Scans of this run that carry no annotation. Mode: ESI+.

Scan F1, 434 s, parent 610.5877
Mass:
59.0617,264.2666,312.2575,313.2588,337.2729,338.2846,339.2805,534.5176,573.4710,574.4935,575.4954,593.5031,593.5261,610.5873
relative abundance:
118,14,28,16,20,17,25,15,12,16,305,21,14,999

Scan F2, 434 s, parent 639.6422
Mass:
88.1126,264.2735,282.2771,454.1393,510.1992,534.5244,534.5729,552.5261,552.5504,622.3050,622.3240,622.3546,622.4321,639.6340
relative abundance:
339,117,29,80,43,227,16,164,48,75,119,9,34,999

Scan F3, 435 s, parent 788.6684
Mass:
86.0972,125.0001,184.0729,184.8562,184.9623,185.0714,185.1683,504.3462,506.3612,524.3705,605.5524,786.1044
relative abundance:
38,86,999,30,58,26,37,35,24,82,34,240

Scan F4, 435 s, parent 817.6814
Mass:
184.0728,186.0781,465.3461,575.4594,740.5854,758.5262,759.6432,788.6143,789.6176,790.6174,799.6749,811.6295,812.6117,817.6801
relative abundance:
205,7,51,5,6,6,170,8,10,12,23,10,22,999

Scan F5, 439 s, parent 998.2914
Mass:
266.9987,281.0503,297.0815,341.0158,355.0690,371.1010,429.0891,445.1212,503.1088,519.1282,579.5338,720.5519,963.2527,998.2899
relative abundance:
18,48,12,40,135,166,112,100,72,13,60,72,109,999

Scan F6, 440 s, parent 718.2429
Mass:
184.0725,185.0739,340.2940,341.2944,559.5560,576.5575,577.5090,577.5690,579.5345,611.2383,616.1824,700.5941,701.4312,701.4507
relative abundance:
757,103,121,86,110,82,232,999,145,112,150,226,85,112

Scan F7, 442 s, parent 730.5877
Mass:
308.3004,337.2732,338.2774,339.2815,392.2936,393.2971,394.2981,461.2942,462.2884,587.5417,588.5397,589.5509,712.5544,728.2402
relative abundance:
24,311,478,305,156,286,167,46,38,28,36,999,37,26

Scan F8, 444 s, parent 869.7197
Mass:
184.0733,782.5772,810.5380,811.6670,869.7131
relative abundance:
119,33,11,999,270

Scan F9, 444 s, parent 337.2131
Mass:
59.0627,81.0720,95.0866,245.2237,279.0912,337.2130
relative abundance:
999,13,10,10,44,450

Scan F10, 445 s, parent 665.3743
Mass:
159.0800,215.1413,241.0634,271.2069,297.1270,305.0340,335.1784,361.0931,511.1997,567.2643,605.3179,623.3259,630.5422,665.3767
relative abundance:
45,77,39,40,39,36,38,40,56,265,436,999,40,374

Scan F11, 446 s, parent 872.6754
Mass:
184.0734,219.1733,403.2495,417.3701,439.2689,557.3860,785.5350,814.6343,855.6090,872.6630
relative abundance:
134,10,13,12,58,12,10,999,12,871

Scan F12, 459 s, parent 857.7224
Mass:
184.0725,797.6581,798.5150,798.6264,799.6698,822.6166,857.7130
relative abundance:
157,17,11,13,999,10,358

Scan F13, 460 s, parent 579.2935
Mass:
301.1409,579.2895
relative abundance:
999,204

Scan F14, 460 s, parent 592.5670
Mass:
236.2372,250.2589,262.2532,264.2690,280.2627,426.8231,556.5165,556.5378,556.5712,574.5629,575.4871,592.5712
relative abundance:
31,24,442,122,110,42,36,36,36,999,48,368

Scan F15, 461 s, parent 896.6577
Mass:
184.0724,663.4486,713.5882,813.6593,813.6777,813.6943,813.7124,835.6816,836.6482,836.6734,837.5709,838.6483,844.6472,896.6578
relative abundance:
14,12,41,26,20,16,11,9,10,116,123,77,15,999

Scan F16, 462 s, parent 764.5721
Mass:
101.1077,102.1283,184.0757,340.2883,439.2031,495.2709,551.3115,551.3354,579.5327,607.3945,623.5051,663.4155,663.4551,764.5627
relative abundance:
13,77,26,14,10,14,28,22,400,54,16,16,182,999

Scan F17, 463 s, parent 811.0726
Mass:
184.0735,626.5871,627.5894,628.5912,750.5739,751.5825,752.5850,776.5965,787.6657
relative abundance:
99,118,574,84,123,999,233,36,117

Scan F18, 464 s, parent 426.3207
Mass:
71.0862,86.0995,104.1117,162.9473,184.0737,222.0242,264.2723,400.1965,404.3164,417.3099,417.3409,417.8139,426.3177
relative abundance:
12,31,10,174,45,79,139,57,19,150,20,59,999

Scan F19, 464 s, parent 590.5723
Mass:
89.0610,133.0885,177.1100,195.1201,308.3029,326.3078,377.3204,391.3322,590.5684
relative abundance:
7,48,33,125,45,9,40,23,999

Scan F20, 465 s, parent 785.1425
Mass:
125.0016,184.0737,185.0744,644.5952,750.6446,760.5632
relative abundance:
46,999,97,207,56,169

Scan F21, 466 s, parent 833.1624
Mass:
184.0719,355.0750,612.6041,630.6289,631.6077,631.6244,649.5233,650.5204,774.5163,774.5645,774.5948,803.6141,816.7079,833.1587
relative abundance:
37,23,46,29,21,53,30,28,27,29,23,52,18,999

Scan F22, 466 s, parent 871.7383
Mass:
184.0728,811.6567,813.6151,813.6846,871.7358
relative abundance:
120,19,10,999,190

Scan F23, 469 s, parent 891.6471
Mass:
184.0722,262.0516,626.5949,652.5923,750.5790,809.6523,810.6487,823.6409,823.6747,832.5485,832.5981,836.6647
relative abundance:
52,38,71,15,235,999,11,14,31,15,11,13

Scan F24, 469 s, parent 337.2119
Mass:
59.0624,69.0703,135.1148,151.0865,279.0909,337.2105
relative abundance:
999,10,14,11,65,450

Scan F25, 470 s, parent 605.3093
Mass:
205.0423,213.1215,215.1420,223.0509,241.0684,243.1684,271.2040,279.1190,297.1316,335.1784,343.0855,361.1062,437.1219,605.3142
relative abundance:
16,21,17,44,26,25,57,81,21,109,29,18,30,999

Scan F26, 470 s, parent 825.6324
Mass:
184.0741,185.0761,642.5893,642.6143,652.5998,653.6099,765.5959,766.5991,776.5923,777.6076,813.6884,814.6497,814.6949,815.6887
relative abundance:
999,130,70,104,126,97,80,242,258,240,634,80,897,524

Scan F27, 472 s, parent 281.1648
Mass:
57.0752,65.0407,121.0283,122.0321,123.0321,149.0227,150.0266,151.0281,205.0831,206.0870,207.0931,281.1666
relative abundance:
10,10,43,41,39,608,784,999,45,79,188,271

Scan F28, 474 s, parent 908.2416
Mass:
184.0718,223.0630,266.9974,281.0526,297.0830,341.0195,355.0706,371.1022,429.0869,445.1246,630.5079,836.6575,850.6642,908.2427
relative abundance:
29,12,17,45,21,40,127,169,78,110,22,11,407,999

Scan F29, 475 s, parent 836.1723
Mass:
652.5991,653.6031,776.5928,777.5971,834.0016,836.1660
relative abundance:
287,482,391,999,34,48

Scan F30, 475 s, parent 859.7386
Mass:
184.0726,783.6732,801.6853,859.7349
relative abundance:
136,10,999,244

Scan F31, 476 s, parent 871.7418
Mass:
184.0721,592.5001,593.5017,766.6514,811.6675,813.6827,823.6657
relative abundance:
116,12,12,11,37,999,13

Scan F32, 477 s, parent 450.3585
Mass:
59.0626,60.0556,60.0657,60.0832,149.0289,162.9510,250.2499,264.2713,411.3221,411.8095,420.3235,420.7971,420.8185,420.8328
relative abundance:
529,27,55,46,31,119,41,202,232,87,999,35,123,18

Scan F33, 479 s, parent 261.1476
Mass:
98.9752,99.9765,121.1012,139.9983,140.9973,159.0350,159.9931,180.9769,202.1351,220.0557,226.1569,244.0912,261.1468
relative abundance:
999,242,200,323,72,76,307,326,258,270,410,379,784

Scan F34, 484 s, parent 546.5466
Mass:
89.0591,133.0819,151.0961,291.2300,333.3027,347.3096,347.3278,403.2213,529.3548,529.3879,546.5423
relative abundance:
42,20,292,47,62,23,15,17,36,34,999

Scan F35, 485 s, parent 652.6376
Mass:
59.0623,337.2748,353.2683,355.2856,379.2835,407.3153,435.3408,463.3808,519.4446,547.4734,575.5031,617.5475,634.6127,652.6331
relative abundance:
110,58,59,503,336,78,178,74,113,168,217,133,82,999

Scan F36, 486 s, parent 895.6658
Mass:
184.0733,301.1406,616.5702,617.5118,837.6874,895.6766
relative abundance:
13,174,17,999,33,578

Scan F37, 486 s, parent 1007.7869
Mass:
413.2646,616.5745,617.5110,1007.7879
relative abundance:
600,14,999,653

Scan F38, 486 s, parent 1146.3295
Mass:
221.0822,266.9963,281.0514,341.0168,355.0695,371.1015,429.0870,445.1187,503.1088,519.1393,651.1388,1095.2556,1111.2948,1146.3313
relative abundance:
8,7,30,24,102,109,97,92,38,18,6,7,114,999

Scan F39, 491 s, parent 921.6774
Mass:
301.1409,642.5743,643.5278,656.6412,756.5685,780.6172,837.6803,838.6827,839.6905,859.6743,921.6880
relative abundance:
100,26,999,12,28,38,23,27,209,40,639

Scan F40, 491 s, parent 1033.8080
Mass:
413.2662,642.5812,643.5294,837.6811,838.6880,1033.8108
relative abundance:
311,27,999,35,16,489

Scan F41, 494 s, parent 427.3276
Mass:
105.0295,162.9442,185.1159,222.0175,264.2702,301.1364,308.2154,344.9955,355.8785,383.1692,383.1838,418.3246,418.8238,427.3255
relative abundance:
33,132,152,88,197,34,26,96,37,29,29,489,70,999

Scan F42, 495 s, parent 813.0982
Mass:
124.9978,184.0732,629.5848,632.6190,633.6320,650.6356,650.6735,654.6331,753.5842,787.6293,808.5761,809.6039,809.6641,810.6162
relative abundance:
58,999,57,157,57,120,58,47,63,89,52,181,52,52

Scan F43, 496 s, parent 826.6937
Mass:
184.0720,475.4146,548.5048,601.5215,654.6124,655.6065,685.6134,768.5877,778.6089,779.6102,797.6826,809.6390,815.7013,816.7071
relative abundance:
247,11,15,19,107,11,12,12,231,47,11,16,999,199

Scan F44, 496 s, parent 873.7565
Mass:
184.0720,815.7002,873.7499
relative abundance:
124,999,313

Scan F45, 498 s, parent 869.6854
Mass:
654.6162,778.5951,778.6458,779.6028,782.5513,811.6115,811.6614,837.6783,838.6816,839.6655,839.7048,841.5983,842.6011,869.6792
relative abundance:
17,22,14,26,21,55,25,135,103,25,18,19,15,999

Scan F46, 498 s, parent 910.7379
Mass:
184.0733,301.1424,302.1489,630.5759,631.5306,631.5789,632.5518,837.6841,850.6780,851.6650,852.5739,852.6855,875.7236,893.7231
relative abundance:
65,51,22,18,137,93,335,28,46,23,26,999,22,45

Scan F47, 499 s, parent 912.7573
Mass:
184.0752,197.0792,301.1442,633.5030,634.5116,837.7012,838.6974,852.5590,852.6464,852.7114,853.5844,854.7001,877.7047,882.1212
relative abundance:
76,22,21,158,308,24,44,19,30,153,24,999,25,24

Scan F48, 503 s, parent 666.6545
Mass:
59.0631,300.2932,337.2699,337.2873,342.3108,369.3434,630.6184,631.5677,631.6519,648.5911,648.6291,648.6702,649.5462,649.5797
relative abundance:
84,45,48,41,54,217,170,999,44,55,387,37,52,115

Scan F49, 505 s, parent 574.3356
Mass:
149.0222,205.0849,279.1592,296.1827,574.3339
relative abundance:
348,381,999,36,65

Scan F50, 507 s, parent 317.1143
Mass:
59.0639,85.0725,88.1138,98.9749,102.0913,133.0999,210.9927,233.1899,256.9499,256.9690,300.1636,317.1139
relative abundance:
9,5,16,11,47,20,8,35,46,55,60,999

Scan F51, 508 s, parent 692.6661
Mass:
59.0625,301.1402,302.1442,369.3496,413.2648,414.2688,630.6099,657.5593,674.6351,675.5419,675.5968,692.6646
relative abundance:
18,272,198,34,690,999,11,19,20,16,16,315

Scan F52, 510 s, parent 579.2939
Mass:
301.1416,579.2945
relative abundance:
999,193

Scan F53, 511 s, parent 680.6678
Mass:
59.0627,381.2993,383.3144,463.3825,491.4101,495.2621,519.4418,551.3284,575.5044,603.5333,604.6052,607.3933,663.4533,680.6649
relative abundance:
137,119,108,55,30,42,41,75,27,26,44,92,329,999

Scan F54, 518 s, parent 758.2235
Mass:
147.0649,184.0726,207.0312,221.0840,281.0512,295.1027,326.9674,341.0172,355.0711,415.0366,429.0887,503.1071,741.2063,758.2243
relative abundance:
13,37,10,28,133,7,10,59,43,41,80,122,7,999

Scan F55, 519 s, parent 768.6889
Mass:
88.1117,184.0724,282.2785,369.3524,389.3068,495.4006,523.4395,579.5305,627.5373,670.6098,686.6002,709.5089,751.5471,768.6871
relative abundance:
136,26,44,12,34,11,10,22,45,10,22,8,9,999

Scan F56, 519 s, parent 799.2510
Mass:
59.0626,149.0232,167.0352,184.0719,279.1595,391.2836,392.2887,521.4427,521.4708,571.4782,599.5049,737.4380,781.6896,799.2523
relative abundance:
58,39,12,37,15,153,156,13,20,15,21,20,19,999

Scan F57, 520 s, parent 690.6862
Mass:
59.0622,301.1446,369.3335,393.3404,413.2671,630.6246,632.6400,655.5440,655.5672,672.6336,672.6819,673.5333,673.6084,690.6838
relative abundance:
67,56,22,13,128,30,19,17,28,13,14,15,14,999

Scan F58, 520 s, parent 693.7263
Mass:
88.1126,301.1406,302.1451,303.1525,396.3512,413.2669,414.2666,415.2705,579.5320,606.6190,630.6099,648.6354,658.5881,693.7275
relative abundance:
209,113,95,67,59,152,284,302,162,93,63,80,216,999

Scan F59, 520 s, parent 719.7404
Mass:
88.1132,333.2067,369.3527,370.3590,575.4274,575.4520,607.4848,632.5918,632.6234,651.6576,701.5377,701.6947,702.5594,719.7396
relative abundance:
167,30,134,77,33,103,52,48,90,65,28,42,63,999

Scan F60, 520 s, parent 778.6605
Mass:
221.0490,237.0487,473.3264,479.3111,491.3402,575.5214,579.5505,713.5625,725.6055,731.5883,743.6216,761.6095,761.6436,778.6537
relative abundance:
83,30,140,36,86,31,35,33,75,35,881,79,151,999

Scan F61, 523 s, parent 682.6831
Mass:
59.0632,369.3515,496.2536,496.2786,497.2729,552.3293,553.3213,608.4017,609.3977,619.6137,637.6237,647.5915,665.4584,682.6805
relative abundance:
90,31,17,27,45,41,19,25,100,43,26,40,374,999

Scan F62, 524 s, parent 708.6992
Mass:
59.0621,88.1132,386.3459,411.3389,429.2494,430.2490,548.4710,549.4692,593.5005,593.5211,673.5603,691.4835,691.5486,708.6965
relative abundance:
76,88,38,23,26,29,50,40,33,24,82,32,25,999

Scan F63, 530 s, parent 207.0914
Mass:
65.9260,80.9532,105.0251,121.9716,124.0729,124.9402,148.0892,151.0241,165.9472,165.9647,189.1766
relative abundance:
209,62,176,304,38,461,125,380,531,999,189

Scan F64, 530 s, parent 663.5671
Mass:
262.2529,263.2559,264.2730,369.3508,381.3540,439.2083,495.2636,551.3314,607.3942,627.6296,645.5752,645.6347,645.6941,663.5587
relative abundance:
117,97,34,181,34,75,313,316,474,82,133,896,41,999

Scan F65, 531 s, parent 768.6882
Mass:
88.1124,89.1142,184.0734,310.3018,310.3210,341.3018,467.3759,495.3594,495.4046,579.5344,627.5386,702.5433,766.2258,768.6830
relative abundance:
101,7,9,13,6,5,82,5,91,70,19,10,11,999

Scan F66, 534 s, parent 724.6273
Mass:
59.0621,165.0907,335.1266,369.3523,370.3509,371.3524,429.3786,642.6073,664.4471,664.5186,689.6027,707.4849,707.5143,724.6315
relative abundance:
68,35,19,147,42,25,55,29,25,49,34,46,72,999

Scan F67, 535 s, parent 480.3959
Mass:
88.1123,89.1156,90.1157,167.9908,167.9974,207.0305,372.9632,445.3635,462.2512,463.3853,480.3924
relative abundance:
695,312,50,16,72,26,47,17,78,9,999

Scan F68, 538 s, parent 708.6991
Mass:
59.0627,409.3299,411.3479,435.3483,437.3671,463.3794,491.4117,519.4429,547.4755,575.5053,603.5366,632.6346,650.6449,708.6939
relative abundance:
213,85,153,144,26,38,30,19,39,154,34,69,19,999

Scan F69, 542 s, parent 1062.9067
Mass:
308.2952,309.2940,413.2665,638.5449,640.5772,672.6284,879.7750,1045.8342,1062.8988
relative abundance:
21,14,95,12,14,999,12,61,655

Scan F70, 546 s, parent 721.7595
Mass:
59.0622,88.1122,369.3542,370.3495,397.2784,451.2160,580.5408,634.6484,635.6560,653.6608,686.6005,704.5705,704.6304,721.7581
relative abundance:
183,335,253,268,111,52,61,168,50,49,72,61,76,999

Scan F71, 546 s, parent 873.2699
Mass:
59.0635,184.0748,562.4755,575.4882,576.4975,599.5012,771.2591,786.6079,791.5933,855.7051,855.7385,856.7019,856.7311,873.2650
relative abundance:
40,29,49,31,40,41,50,330,27,38,36,69,125,999

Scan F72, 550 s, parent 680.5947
Mass:
147.1170,161.1322,203.1812,277.2173,367.3393,369.3531,439.2019,495.2665,551.3317,607.3942,645.5587,662.6674,663.4560,680.5935
relative abundance:
18,16,15,29,163,999,32,155,165,257,547,25,974,258

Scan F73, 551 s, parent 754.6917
Mass:
88.1124,481.3757,495.4384,523.4735,551.5073,653.6571,686.6525,696.6711,719.5949,737.6287,754.6849
relative abundance:
152,6,27,102,37,6,7,5,16,8,999

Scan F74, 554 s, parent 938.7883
Mass:
285.2227,311.2400,575.5026,576.5115,577.5165,601.5197,603.5367,621.4905,623.5045,647.5040,903.7460,920.7726,921.7454,938.7783
relative abundance:
28,16,98,18,45,384,64,66,72,51,841,16,33,999

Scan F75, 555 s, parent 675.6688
Mass:
360.3525,640.6291,658.6417,675.6674
relative abundance:
272,999,40,111

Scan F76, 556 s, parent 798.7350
Mass:
149.0224,167.0341,261.1491,279.1591,391.2830,408.3088,477.3803,518.4944,597.4896,680.6277,713.5823,716.5831,780.7241,798.7343
relative abundance:
174,54,48,50,999,35,23,24,24,82,25,35,164,107

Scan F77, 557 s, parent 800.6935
Mass:
184.0702,391.2823,392.2828,393.2931,680.6173,680.6354,681.5910,696.6016,722.6236,740.6313,741.6175,759.6144,782.5721,782.7226
relative abundance:
150,263,457,343,103,161,106,100,132,999,222,105,167,221

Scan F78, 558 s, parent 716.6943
Mass:
59.0628,609.2685,711.5617,714.4196,716.6935
relative abundance:
265,6,13,9,999

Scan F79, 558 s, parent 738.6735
Mass:
439.3766,440.3820,441.3836,464.3821,465.3830,492.4113,493.4170,520.4463,521.4484,548.4776,549.4800,576.5094,577.5117,680.6250
relative abundance:
578,917,855,386,357,300,304,623,999,190,329,255,612,325

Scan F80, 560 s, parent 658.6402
Mass:
360.3535,640.6311,658.6479
relative abundance:
142,999,122

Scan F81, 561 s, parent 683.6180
Mass:
135.1175,147.1167,161.1322,233.2264,243.2104,279.2335,280.2340,287.2726,367.3358,368.3403,369.3527,370.3568,648.5829,665.6072
relative abundance:
14,20,22,13,17,24,18,13,179,287,720,999,441,19

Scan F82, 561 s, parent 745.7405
Mass:
59.0634,80.9482,88.0775,88.1128,184.0755,261.2267,545.4660,604.5302,641.6168,685.6303,687.5693,701.5372,741.6304,745.7423
relative abundance:
26,10,38,400,23,10,20,31,20,17,403,13,13,999

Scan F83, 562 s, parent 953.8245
Mass:
59.0626,149.0240,205.0852,279.1594,640.6290,658.6417,675.6724,846.5690,871.7341,893.6369,895.7400,918.7257,918.7609,936.7547
relative abundance:
134,48,136,366,999,198,691,102,49,53,726,73,154,59

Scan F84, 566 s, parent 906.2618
Mass:
221.0829,281.0502,295.1013,341.0185,355.0706,415.0387,429.0879,503.1069,603.5349,604.5369,624.5080,871.7509,889.2422,906.2637
relative abundance:
24,28,10,30,88,10,144,15,11,12,8,15,11,999

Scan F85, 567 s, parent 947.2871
Mass:
59.0621,947.2892
relative abundance:
30,999

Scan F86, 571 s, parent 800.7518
Mass:
264.2680,391.2847,392.2892,393.2930,479.4052,502.4991,518.4991,520.5139,599.4987,717.5958,718.6088,782.7341,783.6575,800.7422
relative abundance:
163,27,38,35,38,127,30,34,50,29,426,999,32,468

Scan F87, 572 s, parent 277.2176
Mass:
91.0510,93.0749,95.0511,98.9745,107.0826,121.0990,151.1098,158.0092,161.0953,161.1282,179.1481,194.9992,217.0478,235.1759
relative abundance:
245,331,334,409,248,302,190,923,348,457,367,383,379,999

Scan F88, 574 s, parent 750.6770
Mass:
88.1121,451.3779,453.3928,465.3950,477.3901,479.4143,491.4091,493.4226,505.4240,521.4565,549.4888,563.5070,577.5148,750.6708
relative abundance:
115,38,19,17,49,27,16,19,14,22,187,17,24,999

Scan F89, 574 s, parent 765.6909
Mass:
465.3953,466.3969,467.4084,468.4136,493.4240,494.4295,519.4410,520.4463,521.4557,522.4609,547.4736,548.4762,576.5080,765.6830
relative abundance:
60,98,48,77,90,153,48,124,41,94,77,197,84,999

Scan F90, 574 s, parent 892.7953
Mass:
573.4860,575.5026,577.5182,578.5234,579.5310,592.5018,593.5073,601.5200,603.5350,618.5214,619.5201,857.7588,875.7526,892.7891
relative abundance:
85,172,100,39,100,80,112,108,220,64,110,352,154,999

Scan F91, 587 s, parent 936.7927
Mass:
88.1122,337.2764,339.2911,575.5043,601.5184,613.4877,615.4987,623.5038,625.5192,627.5320,637.4782,649.5151,901.7409,919.7381
relative abundance:
30,14,51,23,57,18,101,108,999,41,22,12,29,314

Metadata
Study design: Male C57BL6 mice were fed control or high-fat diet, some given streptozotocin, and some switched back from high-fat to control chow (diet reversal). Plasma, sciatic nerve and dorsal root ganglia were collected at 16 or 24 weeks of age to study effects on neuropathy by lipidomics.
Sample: run type: pooled QC
Data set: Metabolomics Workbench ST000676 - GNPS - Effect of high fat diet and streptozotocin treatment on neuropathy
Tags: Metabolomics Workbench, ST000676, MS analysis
